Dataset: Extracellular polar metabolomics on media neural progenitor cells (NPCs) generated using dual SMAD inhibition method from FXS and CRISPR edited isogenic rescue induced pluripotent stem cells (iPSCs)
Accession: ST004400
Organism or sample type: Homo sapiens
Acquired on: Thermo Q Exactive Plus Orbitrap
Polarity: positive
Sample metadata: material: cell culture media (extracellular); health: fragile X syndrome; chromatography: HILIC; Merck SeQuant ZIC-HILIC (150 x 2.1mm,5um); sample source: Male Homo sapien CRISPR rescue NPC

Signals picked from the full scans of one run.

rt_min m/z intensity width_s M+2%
4.00 210.124 7.0e4 29 -
4.00 146.137 5.8e4 14 -
4.00 85.040 4.9e4 13 -
4.03 161.071 7.6e4 50 -
4.03 164.057 6.8e4 30 -
4.03 248.077 6.3e4 29 -
4.03 82.014 5.1e4 10 -
4.05 264.101 7.0e4 20 -
4.07 127.058 2.1e5 92 -
4.07 240.180 7.5e4 7 -
4.07 542.265 7.1e4 12 -
4.07 175.086 4.9e4 13 -
4.10 115.050 6.8e4 26 -
4.10 106.053 6.0e4 43 -
4.10 223.107 5.8e4 12 -
4.10 203.139 5.7e4 9 -
4.10 177.066 5.0e4 17 -
4.10 355.368 5.0e4 12 -
4.10 144.138 4.9e4 9 -
4.12 161.096 8.4e4 79 -
4.12 96.064 7.3e4 36 -
4.12 179.092 6.8e4 9 -
4.12 231.084 6.5e4 49 -
4.12 521.336 5.0e4 9 -
4.15 130.050 1.1e5 50 -
4.15 206.117 7.3e4 59 -
4.15 147.055 7.0e4 57 -
4.17 101.071 2.0e5 98 -
4.17 186.076 7.7e4 57 -
4.17 340.196 7.4e4 9 -
4.17 144.175 7.4e4 14 -
4.19 200.237 8.2e4 99 -
4.19 163.112 6.0e4 17 -
4.19 270.109 5.9e4 13 -
4.19 162.022 5.6e4 12 -
4.22 142.050 1.9e5 96 -
4.22 178.133 1.5e5 20 -
4.22 322.134 7.3e4 27 -
4.22 259.115 5.5e4 16 -
4.24 267.173 8.2e4 16 -
